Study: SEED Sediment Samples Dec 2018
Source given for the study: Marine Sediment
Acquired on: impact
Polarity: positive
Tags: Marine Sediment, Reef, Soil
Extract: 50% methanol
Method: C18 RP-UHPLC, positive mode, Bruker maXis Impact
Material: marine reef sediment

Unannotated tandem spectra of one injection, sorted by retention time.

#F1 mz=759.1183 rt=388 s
w, 0-8% | 95.0861	133.0861	226.9541	308.2719	525.2878	702.4058	715.4309	715.7576	755.7747	756.0945	756.7722
m, 8-33% | 89.0609	307.2638	701.4133	714.7513	715.0913	757.1008	757.4395
s, 33-100% | 759.1144

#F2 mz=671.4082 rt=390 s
w, 0-8% | 89.0608	95.0869	109.1001	133.0856	137.1319	177.1122	263.2358	289.2532	308.2691	309.2762	427.1979	525.2908	569.3199	602.0219	625.3303	631.3713	631.7125	646.7148	647.0554	647.3878	657.3698	668.3993	669.3948
m, 8-33% | 307.2626	646.0481	646.3843
s, 33-100% | 671.4091

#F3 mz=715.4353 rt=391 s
w, 0-8% | 87.0444	89.0596	133.0851	177.1120	263.2361	308.2656	646.0447	646.3783	649.3918	675.3996	690.0718	690.4119	690.7453	691.0763	712.4225	712.9237	713.4189
m, 8-33% | 307.2630
s, 33-100% | 715.4333

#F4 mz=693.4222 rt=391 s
w, 0-8% | 87.0435	89.0598	109.1014	133.0852	134.0883	175.0965	177.1122	221.1364	245.2242	263.2381	308.2653	602.3569	627.3789	646.0461	646.3840	646.7121	647.0509	675.3946	675.7336	676.0565	690.9152	691.0756	691.4084
m, 8-33% | 307.2624	690.0748	690.4099	690.7419
s, 33-100% | 693.4201

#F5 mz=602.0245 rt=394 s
w, 0-8% | 89.0602	95.0861	133.0871	161.1352	177.1120	195.1186	261.1284	284.1978	308.2668	328.2263	393.2087	405.2047	437.2335	525.2874	557.9968	558.3294	569.3107	600.0165	600.3521
m, 8-33% | 307.2627
s, 33-100% | 602.0226

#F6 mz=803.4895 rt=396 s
w, 0-8% | 133.0851	177.1130	181.0843	213.1847	226.9504	245.2252	308.2667	309.2741	737.4583	738.4546	799.9741	800.4745	800.9723	801.4999	801.9605
m, 8-33% | 307.2622
s, 33-100% | 803.4890

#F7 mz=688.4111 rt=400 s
w, 0-8% | 133.0845	149.0232	150.0363	199.1305	284.1632	371.1636	448.2151	466.2378	602.3621	622.3641	686.9042
m, 8-33% | 137.1325	227.2020	684.8873	685.4029	685.9126
s, 33-100% | 688.4105

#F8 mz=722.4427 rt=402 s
w, 0-8% | 81.0707	95.0855	133.0850	166.0882	177.1103	307.2634	308.2647	656.3994	665.3893	666.3993	705.4396	719.4304	720.4341
s, 33-100% | 722.4424

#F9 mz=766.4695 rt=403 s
w, 0-8% | 133.0858	166.0884	177.1127	226.9496	305.2452	307.2618	308.2643	568.2958	678.4092	701.4353	701.9344	763.9671	764.9547
m, 8-33% | 700.4280	700.9311
s, 33-100% | 766.4695

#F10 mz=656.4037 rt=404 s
w, 0-8% | 133.0854	307.2621	308.2660	343.2215	568.3503	590.3643	590.8629	591.3718	599.3483	599.8588	653.3982	653.8884
s, 33-100% | 656.4026

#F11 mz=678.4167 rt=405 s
w, 0-8% | 89.0603	133.0853	137.1304	177.1120	195.1197	200.9522	216.9276	245.2268	308.2675	343.2208	404.2302	422.2402	502.3134	546.8381	558.3723	559.3777	590.3660	612.3761	612.8826	613.3793	613.8826	657.3646	661.4139	675.4061	676.4052
m, 8-33% | 307.2622
s, 33-100% | 678.4149

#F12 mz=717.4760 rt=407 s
s, 33-100% | 717.4760

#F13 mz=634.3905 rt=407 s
w, 0-8% | 89.0590	133.0855	307.2642	308.2660	568.3509	568.8535	630.4268	632.4321
s, 33-100% | 631.4310	634.3899

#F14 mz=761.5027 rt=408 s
w, 0-8% | 759.4661
s, 33-100% | 761.5020

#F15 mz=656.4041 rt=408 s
w, 0-8% | 89.0613	95.0848	96.0875	133.0848	135.1124	177.1121	227.1995	307.2630	308.2656	309.2699	387.2453	524.3408	568.8508	585.4054	586.3945	590.8586	591.3622	631.3723	653.3849	653.8983	654.3925	654.9034
m, 8-33% | 590.3616
s, 33-100% | 656.4024

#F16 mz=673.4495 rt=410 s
w, 0-8% | 227.1997	228.2043	670.4211	671.3939
s, 33-100% | 673.4481

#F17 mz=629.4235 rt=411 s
w, 0-8% | 89.0590	133.0849	177.1101	228.2045	626.3848
m, 8-33% | 227.2005
s, 33-100% | 629.4205

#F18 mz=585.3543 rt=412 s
w, 0-8% | 133.0851	228.2027	519.3139	582.3443
m, 8-33% | 227.2009
s, 33-100% | 585.3531

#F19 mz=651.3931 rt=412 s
w, 0-8% | 90.9757	133.0850	200.9505	228.1998	308.2658	519.3123	519.8142	526.6066	541.3250	563.3472	563.8346	586.3609	589.8938	644.5326	648.3705	648.8878	649.4319
m, 8-33% | 227.1994	307.2622	585.3510	585.8545
s, 33-100% | 651.3929

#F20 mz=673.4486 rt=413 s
w, 0-8% | 227.2008	393.2134	497.8052	519.3077	541.3303	542.3408	563.3377	563.8507	602.3233	607.8618	608.3695	671.4355
m, 8-33% | 607.3669
s, 33-100% | 673.4488

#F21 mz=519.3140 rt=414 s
w, 0-8% | 89.0604	133.0847	228.2040	453.2739	516.3046	516.8049
m, 8-33% | 227.2005
s, 33-100% | 519.3133

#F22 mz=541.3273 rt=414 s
w, 0-8% | 89.0601	133.0830	174.0732	189.0417	228.2055	233.0673	277.0958	303.1125	348.1628	431.2610	431.7629	432.2623	453.2751	453.7745	475.2859	475.7894	476.2974	483.2751	538.3143	538.8198	539.3339
m, 8-33% | 227.1994
s, 33-100% | 541.3269

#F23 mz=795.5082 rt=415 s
w, 0-8% | 795.8861	795.9829
s, 33-100% | 795.5090

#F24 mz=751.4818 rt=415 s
w, 0-8% | 751.8486	751.9435
s, 33-100% | 751.4830

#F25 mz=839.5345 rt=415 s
s, 33-100% | 839.5352

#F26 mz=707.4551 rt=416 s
w, 0-8% | 707.8109	707.9039
s, 33-100% | 707.4568

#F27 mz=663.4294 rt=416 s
w, 0-8% | 463.2523
s, 33-100% | 663.4306

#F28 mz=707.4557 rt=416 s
w, 0-8% | 707.8120	707.9045
s, 33-100% | 707.4565

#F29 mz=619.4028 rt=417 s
w, 0-8% | 419.2254
s, 33-100% | 619.4043

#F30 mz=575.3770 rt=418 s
w, 0-8% | 375.1996
s, 33-100% | 575.3783

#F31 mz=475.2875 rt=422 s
w, 0-8% | 200.1021	227.1994	249.1582	305.1571	349.1861	393.2045	473.3002	473.3443
m, 8-33% | 250.2147	437.2373
s, 33-100% | 475.2878

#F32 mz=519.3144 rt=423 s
w, 0-8% | 517.3682	517.4139
m, 8-33% | 227.2013	517.3210
s, 33-100% | 519.3148

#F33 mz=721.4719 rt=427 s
w, 0-8% | 216.9194	307.2684	688.3986	698.4161	718.4189	719.0886	719.4172	719.4683
s, 33-100% | 721.4714

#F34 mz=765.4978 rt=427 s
w, 0-8% | 226.9520	288.9233	307.2645	308.2701	762.4462	762.7764	762.9637	763.1195	763.2001	763.4594
s, 33-100% | 765.4975

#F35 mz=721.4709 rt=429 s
w, 0-8% | 226.9516	307.2662	310.9271	651.0424	693.4330	698.4032	718.4460
m, 8-33% | 719.4363
s, 33-100% | 721.4693

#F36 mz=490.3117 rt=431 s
w, 0-8% | 89.0606	105.0342	105.0700	133.0903	158.9638	265.0838	303.2285	488.3248
m, 8-33% | 487.3250
s, 33-100% | 490.3124

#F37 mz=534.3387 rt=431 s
w, 0-8% | 531.8216
m, 8-33% | 534.3400
s, 33-100% | 531.3507	532.3582

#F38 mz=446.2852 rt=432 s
w, 0-8% | 89.0600	159.1193	241.2128	443.2965	443.3304	444.3077
s, 33-100% | 446.2849

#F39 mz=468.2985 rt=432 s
w, 0-8% | 80.9466	89.0603	140.0701	227.2028	241.2169	435.2747
s, 33-100% | 468.2968

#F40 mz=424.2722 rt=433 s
w, 0-8% | 90.9756
m, 8-33% | 324.3241
s, 33-100% | 424.2714

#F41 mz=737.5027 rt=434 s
s, 33-100% | 737.5017

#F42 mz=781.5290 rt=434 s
w, 0-8% | 277.2322	303.2291	304.2331	307.2666	533.1235	649.4380	738.1043	738.4403	738.7623	749.4438	778.4570	778.9597	779.5028	779.9407
m, 8-33% | 276.2302
s, 33-100% | 781.5292

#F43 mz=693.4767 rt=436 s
w, 0-8% | 133.0843	158.9652	177.1111	226.9501	284.9037	288.9216	303.2313	307.2646	437.1898	445.2117	525.3161	650.3796	650.7113	656.4058	656.9049	668.0619	668.3975	685.3893	690.0723	690.3967	691.4178
s, 33-100% | 693.4768

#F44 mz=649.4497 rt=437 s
w, 0-8% | 128.9520	158.9633	171.0983	200.9506	215.1296	233.0761	445.2033	533.1261	612.3698	612.8861	624.3721	646.3823	647.3866	647.6401
s, 33-100% | 649.4515

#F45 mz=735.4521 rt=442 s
w, 0-8% | 177.1152	200.9517	208.8882	226.9526	307.2613	691.4011	694.0783	694.4035	709.0897	709.4229	709.7510	710.1154	713.7618	715.4249	716.0934	732.0530	732.4507	733.9375
s, 33-100% | 733.4696	735.4498

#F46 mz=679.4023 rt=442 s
w, 0-8% | 137.1301	226.9534	307.2657	336.9275	461.7712	657.0543	675.9184	676.4092
m, 8-33% | 200.9515	679.3928
s, 33-100% | 677.4432

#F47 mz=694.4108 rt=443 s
w, 0-8% | 89.0605	226.9513	694.4124
s, 33-100% | 691.4243	692.4278

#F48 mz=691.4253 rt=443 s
w, 0-8% | 89.0592	133.0844	147.0461	158.9649	216.9237	226.9525	264.9280	307.2592	665.4059	669.3941	669.7316	670.3946	687.9175
m, 8-33% | 689.4451
s, 33-100% | 691.4261

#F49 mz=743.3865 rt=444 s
w, 0-8% | 227.2002	283.2620	307.2624	695.0866	699.4175	723.4230	740.7758
m, 8-33% | 158.9636	200.9518	216.9215	336.9271	698.7393	699.0892	740.4470	741.4675
s, 33-100% | 743.3851

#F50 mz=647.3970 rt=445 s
w, 0-8% | 81.0693	89.0624	90.9793	133.0838	147.0472	287.1476	307.2653	308.2652	447.2196	625.3689	625.7050	626.0413	643.3525	643.9074	644.0063	644.3946
m, 8-33% | 645.4201
s, 33-100% | 647.3972

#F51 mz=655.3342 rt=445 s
w, 0-8% | 95.0863	128.9516	137.1340	165.1258	200.9535	307.2640	308.2688	363.2007	599.2505	606.6856	610.6965	611.0264	611.3694	619.8683	635.3879	652.4081	653.3915
s, 33-100% | 655.3340
